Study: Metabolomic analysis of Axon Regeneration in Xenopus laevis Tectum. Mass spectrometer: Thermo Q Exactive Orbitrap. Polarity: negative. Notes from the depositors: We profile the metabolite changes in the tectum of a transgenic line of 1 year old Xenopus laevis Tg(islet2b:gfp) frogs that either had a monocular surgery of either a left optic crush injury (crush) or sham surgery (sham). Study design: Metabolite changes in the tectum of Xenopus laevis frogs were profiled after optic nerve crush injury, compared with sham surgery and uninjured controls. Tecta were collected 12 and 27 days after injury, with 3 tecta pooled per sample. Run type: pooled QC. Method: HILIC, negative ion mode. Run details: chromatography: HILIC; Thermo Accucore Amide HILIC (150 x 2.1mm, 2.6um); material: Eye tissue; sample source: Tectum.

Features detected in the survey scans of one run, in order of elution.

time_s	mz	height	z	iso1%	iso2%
172	248.9733	4.3e3	-	-	-
174	68.9944	5.4e4	-	-	-
174	112.9865	1.7e4	-	-	-
175	135.0303	2.2e5	1	6	-
175	84.9500	1.6e5	-	-	-
175	134.8639	1.4e5	-	-	-
175	173.0844	1.0e5	-	-	-
175	82.9707	1.0e5	-	-	-
175	164.8354	9.0e4	1	4	-
175	391.1894	8.3e4	1	22	2
175	181.0362	5.9e4	1	9	-
175	328.1282	4.9e4	-	-	-
175	139.0010	4.9e4	-	-	-
175	345.1837	4.4e4	1	19	-
175	186.0014	4.2e4	-	-	-
175	107.9927	4.0e4	-	-	-
175	386.0751	4.0e4	-	-	-
175	156.0559	3.9e4	-	-	-
175	171.0073	3.5e4	-	-	-
175	135.9701	3.5e4	-	-	-
175	187.8606	3.4e4	-	-	-
175	300.0971	3.2e4	-	-	-
175	314.1127	2.9e4	-	-	-
175	218.1030	2.8e4	-	-	-
175	194.9882	2.7e4	-	-	-
175	105.0182	2.5e4	-	-	-
175	218.8169	2.5e4	-	-	-
175	123.9010	2.5e4	-	-	-
175	164.0040	2.4e4	-	-	-
175	222.0801	2.2e4	1	11	-
175	206.0125	2.1e4	-	-	-
175	134.0462	2.1e4	-	-	-
175	153.9913	2.0e4	-	-	-
175	220.8141	2.0e4	-	-	-
175	231.0710	1.7e4	-	-	-
175	298.0967	1.7e4	1	17	-
175	105.9593	1.7e4	-	-	-
175	158.8459	1.7e4	-	-	-
175	277.1308	1.6e4	-	-	-
175	110.9989	1.6e4	-	-	-
175	157.8717	1.5e4	-	-	-
175	418.0813	1.4e4	-	-	-
175	594.3227	1.4e4	1	29	-
175	287.0784	1.4e4	1	24	-
175	118.0036	1.4e4	-	-	-
175	270.0655	1.4e4	-	-	-
175	284.0812	1.4e4	-	-	-
175	382.1638	1.3e4	-	-	-
175	249.0994	1.2e4	-	-	-
175	254.0802	1.1e4	-	-	-
175	188.8971	1.0e4	-	-	-
175	199.7994	1.0e4	-	-	-
175	102.9557	9.5e3	-	-	-
175	117.0196	9.0e3	-	-	-
175	236.0807	8.8e3	-	-	-
175	121.0033	8.3e3	-	-	-
175	222.8112	8.1e3	-	-	-
175	213.9823	7.5e3	-	-	-
175	257.0466	7.4e3	-	-	-
175	368.0843	7.4e3	-	-	-
175	312.9733	6.3e3	-	-	-
175	126.9213	6.2e3	-	-	-
175	258.8191	6.1e3	-	-	-
175	247.1282	6.0e3	-	-	-
175	166.0039	5.9e3	-	-	-
175	190.8940	5.7e3	-	-	-
175	131.9893	5.6e3	-	-	-
175	245.7928	5.5e3	-	-	-
175	438.2438	5.3e3	-	-	-
175	419.2206	5.1e3	-	-	-
175	423.2076	5.1e3	-	-	-
175	380.9426	4.7e3	-	-	-
175	203.0183	4.4e3	-	-	-
175	387.2308	4.3e3	-	-	-
175	302.0917	4.3e3	-	-	-
175	789.5084	4.3e3	-	-	-
175	182.0220	4.1e3	-	-	-
175	227.1300	4.0e3	-	-	-
175	130.9915	4.0e3	-	-	-
175	167.9312	4.0e3	-	-	-
177	157.8703	6.9e3	-	-	-
177	789.4858	4.4e3	-	-	-
177	243.7956	4.0e3	-	-	-
179	68.9944	4.9e4	-	-	-
179	172.0832	3.8e4	-	-	-
179	112.9724	4.4e3	-	-	-
180	187.8604	2.3e4	-	-	-
180	199.8093	8.2e3	-	-	-
180	160.8384	6.1e3	-	-	-
180	789.4667	4.5e3	-	-	-
181	161.8491	4.1e3	-	-	-
182	82.9529	1.8e5	-	-	-
182	162.9816	7.4e4	-	-	-
182	107.9927	2.4e4	-	-	-
182	336.0782	2.2e4	-	-	-
183	196.8109	5.0e4	-	-	-
183	105.0182	1.2e4	-	-	-
184	164.8354	7.1e4	-	-	-
184	84.9499	6.5e4	-	-	-
184	139.0011	2.8e4	-	-	-
184	105.9593	1.0e4	-	-	-
185	151.0253	4.4e4	-	-	-
185	189.8576	2.7e4	-	-	-
185	199.8099	8.1e3	-	-	-
185	275.8244	6.4e3	-	-	-
185	195.8178	4.0e3	-	-	-
186	82.9707	1.0e5	-	-	-
187	178.9767	9.9e4	-	-	-
188	68.9945	5.6e4	-	-	-
188	172.1019	4.7e3	-	-	-
189	205.8395	1.3e5	-	-	-
189	107.9928	8.0e4	-	-	-
189	135.0303	7.1e4	-	-	-
189	196.8111	7.1e4	-	-	-
189	186.0015	4.9e4	-	-	-
189	187.8606	3.4e4	-	-	-
189	102.9557	1.8e4	-	-	-
189	155.9698	1.4e4	-	-	-
189	105.9593	1.3e4	-	-	-
189	199.7994	8.5e3	-	-	-
189	288.0875	7.3e3	-	-	-
189	218.0875	6.9e3	-	-	-
189	245.9889	5.6e3	-	-	-
189	224.0772	5.6e3	-	-	-
191	144.9910	3.2e4	-	-	-
191	137.0082	2.7e4	-	-	-
192	207.8366	1.2e5	-	-	-
192	190.9281	9.4e4	-	-	-
192	172.0833	9.4e4	-	-	-
192	164.8355	7.3e4	-	-	-
192	421.2275	6.5e4	-	-	-
192	186.0016	6.3e4	-	-	-
192	180.9726	5.2e4	-	-	-
192	248.9608	3.0e4	-	-	-
192	129.9749	2.3e4	-	-	-
192	118.0136	2.2e4	-	-	-
192	170.8703	2.1e4	-	-	-
192	146.9379	2.1e4	-	-	-
192	172.0268	1.6e4	-	-	-
192	172.1117	1.4e4	-	-	-
192	264.9349	1.3e4	-	-	-
192	179.8398	1.1e4	-	-	-
192	177.8442	1.1e4	-	-	-
192	164.1017	1.1e4	-	-	-
192	181.8370	1.0e4	-	-	-
192	107.9847	1.0e4	-	-	-
192	135.0038	7.7e3	-	-	-
192	179.9023	7.0e3	-	-	-
192	215.8684	6.3e3	-	-	-
192	149.0099	6.2e3	-	-	-
192	408.1797	5.9e3	-	-	-
192	179.8415	5.8e3	-	-	-
192	258.8193	4.9e3	-	-	-
192	211.8307	4.8e3	-	-	-
192	308.1717	4.5e3	-	-	-
192	315.1161	4.5e3	-	-	-
192	840.5329	4.3e3	-	-	-
193	197.8031	2.9e4	-	-	-
193	196.9467	1.7e4	-	-	-
193	316.9484	1.7e4	-	-	-
193	203.8442	8.9e3	-	-	-
193	227.1302	5.7e3	-	-	-
193	131.0341	5.3e3	-	-	-
193	163.8464	4.9e3	-	-	-
193	157.0591	4.8e3	-	-	-
193	157.0634	4.1e3	-	-	-
195	162.8384	2.2e5	-	-	-
195	193.8153	2.2e5	-	-	-
195	82.9707	1.4e5	-	-	-
195	148.0066	1.3e5	-	-	-
195	105.0183	1.3e5	-	-	-
195	135.0303	1.1e5	-	-	-
195	128.9587	9.5e4	-	-	-
195	260.1409	9.0e4	1	15	-
195	232.1092	8.5e4	-	-	-
195	165.0006	8.3e4	-	-	-
195	381.1607	6.5e4	1	24	34
195	231.9317	5.6e4	-	-	-
195	197.0314	4.5e4	-	-	-
195	209.8336	3.9e4	-	-	-
195	187.0025	3.7e4	-	-	-
195	180.8991	3.5e4	-	-	-
195	219.8554	3.4e4	-	-	-
195	181.0362	3.4e4	-	-	-
195	219.0907	3.3e4	-	-	-
195	250.1119	3.2e4	-	-	-
195	125.8982	3.2e4	-	-	-
195	221.8524	3.1e4	-	-	-
195	135.9701	2.9e4	-	-	-
195	164.0041	2.2e4	-	-	-
195	321.1033	2.2e4	-	-	-
195	259.0502	2.1e4	-	-	-
195	195.8057	2.1e4	-	-	-
195	88.0028	2.0e4	-	-	-
195	236.0961	2.0e4	-	-	-
195	195.0506	1.9e4	-	-	-
195	115.0027	1.8e4	-	-	-
195	171.0072	1.8e4	-	-	-
195	265.0195	1.8e4	-	-	-
195	178.8150	1.8e4	-	-	-
